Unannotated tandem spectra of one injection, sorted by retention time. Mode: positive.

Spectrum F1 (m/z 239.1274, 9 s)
m/z & intensidad \\
59.0489 & 12 \\
77.0385 & 5 \\
88.1124 & 3 \\
105.0309 & 39 \\
133.0811 & 17 \\
152.9180 & 4 \\
163.0724 & 100 \\
197.0918 & 6 \\
221.1592 & 15 \\
222.1462 & 8 \\

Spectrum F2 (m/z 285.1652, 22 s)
m/z & intensidad \\
59.0622 & 41 \\
134.9978 & 100 \\
142.0813 & 36 \\
155.0264 & 94 \\
202.9621 & 48 \\
203.0245 & 41 \\
203.0585 & 58 \\
229.0965 & 38 \\
267.1910 & 30 \\
268.1267 & 43 \\

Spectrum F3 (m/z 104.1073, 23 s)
m/z & intensidad \\
58.0668 & 14 \\
59.0742 & 3 \\
60.0812 & 24 \\
104.1045 & 100 \\

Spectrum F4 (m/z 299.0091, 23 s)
m/z & intensidad \\
135.0030 & 100 \\
186.9978 & 4 \\
217.0061 & 9 \\
217.0877 & 15 \\
299.0102 & 69 \\

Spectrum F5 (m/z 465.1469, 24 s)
m/z & intensidad \\
104.9914 & 5 \\
186.9955 & 16 \\
301.1416 & 100 \\
465.1465 & 18 \\

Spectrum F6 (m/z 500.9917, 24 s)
m/z & intensidad \\
104.9926 & 13 \\
186.9939 & 53 \\
254.9823 & 37 \\
268.9978 & 96 \\
336.9794 & 8 \\
351.0103 & 9 \\
418.9925 & 45 \\
433.0105 & 25 \\
440.9854 & 12 \\
500.9985 & 100 \\

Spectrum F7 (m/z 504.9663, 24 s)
m/z & intensidad \\
104.9919 & 21 \\
186.9952 & 53 \\
262.9781 & 3 \\
268.9972 & 100 \\
341.0570 & 6 \\
362.9804 & 4 \\
363.0029 & 5 \\
422.9668 & 84 \\
444.9384 & 3 \\
444.9758 & 11 \\

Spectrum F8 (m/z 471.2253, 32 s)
m/z & intensidad \\
59.0626 & 100 \\
85.0803 & 12 \\
113.0582 & 5 \\
128.9589 & 9 \\
408.8687 & 16 \\
411.1130 & 16 \\
454.2230 & 46 \\

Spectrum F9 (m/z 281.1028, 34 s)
m/z & intensidad \\
119.0476 & 5 \\
135.0841 & 5 \\
149.0223 & 50 \\
150.0272 & 87 \\
151.0275 & 100 \\
202.0467 & 7 \\
205.0859 & 6 \\
206.0962 & 8 \\
207.0921 & 23 \\
263.1618 & 14 \\

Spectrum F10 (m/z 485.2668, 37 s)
m/z & intensidad \\
71.0620 & 25 \\
99.0883 & 1 \\
99.0985 & 1 \\
124.9889 & 2 \\
185.0131 & 2 \\
215.0412 & 1 \\
245.0520 & 2 \\
424.9714 & 2 \\
425.1170 & 5 \\
485.2635 & 100 \\

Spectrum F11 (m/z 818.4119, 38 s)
m/z & intensidad \\
119.0839 & 7 \\
281.1391 & 5 \\
387.1801 & 26 \\
404.2107 & 25 \\
415.2140 & 100 \\
432.2401 & 61 \\
818.4158 & 65 \\

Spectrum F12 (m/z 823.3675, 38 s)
m/z & intensidad \\
409.1637 & 28 \\
437.1949 & 100 \\
823.3686 & 48 \\

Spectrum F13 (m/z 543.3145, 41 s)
m/z & intensidad \\
87.0581 & 6 \\
129.0993 & 68 \\
129.1435 & 5 \\
409.1658 & 9 \\
437.1648 & 3 \\
437.2003 & 100 \\
483.1060 & 27 \\
483.1727 & 14 \\
483.2503 & 7 \\
543.3125 & 74 \\

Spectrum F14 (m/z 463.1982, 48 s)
m/z & intensidad \\
59.0613 & 100 \\
128.9588 & 5 \\
301.1376 & 82 \\
356.8909 & 27 \\
400.8900 & 19 \\
401.0751 & 28 \\
427.1318 & 29 \\
430.0905 & 39 \\
446.2153 & 40 \\
446.2332 & 10 \\

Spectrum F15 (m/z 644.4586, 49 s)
m/z & intensidad \\
230.2464 & 100 \\
365.1266 & 5 \\
459.2942 & 11 \\
644.4543 & 72 \\

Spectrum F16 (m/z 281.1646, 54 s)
m/z & intensidad \\
94.0410 & 6 \\
123.0324 & 7 \\
149.0238 & 55 \\
150.0263 & 74 \\
151.0286 & 100 \\
162.9298 & 3 \\
205.0826 & 14 \\
206.0898 & 13 \\
207.0919 & 27 \\
281.1676 & 32 \\

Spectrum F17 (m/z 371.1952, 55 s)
m/z & intensidad \\
59.0633 & 89 \\
268.2713 & 7 \\
268.9752 & 12 \\
326.9305 & 11 \\
355.2227 & 45 \\
371.1969 & 100 \\

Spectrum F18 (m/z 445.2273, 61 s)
m/z & intensidad \\
59.0636 & 8 \\
88.1083 & 2 \\
202.9605 & 15 \\
220.9684 & 10 \\
301.1300 & 4 \\
301.1496 & 1 \\
315.0866 & 5 \\
333.0900 & 1 \\
333.1024 & 9 \\
445.2276 & 100 \\

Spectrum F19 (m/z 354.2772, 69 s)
m/z & intensidad \\
88.1127 & 95 \\
103.0734 & 5 \\
175.1319 & 4 \\
253.1501 & 6 \\
337.2216 & 4 \\
337.3060 & 3 \\
354.2789 & 100 \\

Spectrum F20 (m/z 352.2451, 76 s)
m/z & intensidad \\
59.0633 & 5 \\
74.0978 & 100 \\
128.9548 & 8 \\
195.1210 & 5 \\
279.0941 & 11 \\
292.0587 & 6 \\
335.2043 & 28 \\
335.2522 & 9 \\
335.2760 & 48 \\

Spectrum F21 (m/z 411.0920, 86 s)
m/z & intensidad \\
128.9576 & 1 \\
295.0489 & 3 \\
350.8853 & 5 \\
411.0896 & 100 \\

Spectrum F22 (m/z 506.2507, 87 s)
m/z & intensidad \\
105.0697 & 12 \\
119.0507 & 7 \\
249.1048 & 4 \\
249.1238 & 5 \\
369.1740 & 18 \\
383.1621 & 6 \\
489.2306 & 100 \\

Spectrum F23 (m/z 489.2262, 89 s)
m/z & intensidad \\
105.0665 & 13 \\
105.0730 & 18 \\
119.0519 & 6 \\
278.9068 & 6 \\
295.1952 & 8 \\
301.1358 & 5 \\
369.1701 & 18 \\
392.3273 & 7 \\
429.2500 & 8 \\
489.2292 & 100 \\

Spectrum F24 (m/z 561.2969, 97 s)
m/z & intensidad \\
59.0630 & 8 \\
283.1130 & 2 \\
283.2324 & 5 \\
312.8669 & 2 \\
438.9034 & 2 \\
498.9694 & 4 \\
501.1014 & 4 \\
501.1394 & 3 \\
561.3041 & 100 \\

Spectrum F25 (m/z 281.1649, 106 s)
m/z & intensidad \\
121.0291 & 4 \\
122.0320 & 4 \\
149.0231 & 60 \\
150.0263 & 86 \\
151.0281 & 100 \\
205.0872 & 6 \\
206.0908 & 9 \\
207.0905 & 19 \\
281.1639 & 34 \\

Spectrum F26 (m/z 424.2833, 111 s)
m/z & intensidad \\
155.0107 & 30 \\
253.2622 & 6 \\
407.2554 & 100 \\
407.3363 & 17 \\
407.3539 & 4 \\
424.2845 & 47 \\

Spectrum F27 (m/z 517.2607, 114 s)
m/z & intensidad \\
104.1095 & 12 \\
119.0850 & 30 \\
328.2926 & 19 \\
383.1894 & 8 \\
414.2692 & 5 \\
457.2823 & 12 \\
457.3207 & 9 \\
458.2958 & 90 \\
500.3572 & 6 \\
517.2626 & 100 \\

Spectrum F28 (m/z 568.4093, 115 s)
m/z & intensidad \\
184.0725 & 10 \\
492.3442 & 6 \\
510.3552 & 100 \\
568.4089 & 17 \\

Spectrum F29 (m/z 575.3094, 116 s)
m/z & intensidad \\
59.0609 & 8 \\
149.0235 & 23 \\
205.0822 & 19 \\
206.0884 & 5 \\
279.1571 & 52 \\
280.1645 & 36 \\
296.1837 & 4 \\
451.2112 & 9 \\
575.3117 & 100 \\

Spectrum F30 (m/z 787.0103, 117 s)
m/z & intensidad \\
473.2614 & 20 \\
532.3381 & 100 \\
787.0132 & 33 \\

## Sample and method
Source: Mus musculus
Study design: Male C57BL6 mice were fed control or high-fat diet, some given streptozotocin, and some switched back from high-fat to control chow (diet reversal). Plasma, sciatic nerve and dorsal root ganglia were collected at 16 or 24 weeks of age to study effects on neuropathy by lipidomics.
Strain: C57BL/6
Material: lipid standards
Run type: standard
Data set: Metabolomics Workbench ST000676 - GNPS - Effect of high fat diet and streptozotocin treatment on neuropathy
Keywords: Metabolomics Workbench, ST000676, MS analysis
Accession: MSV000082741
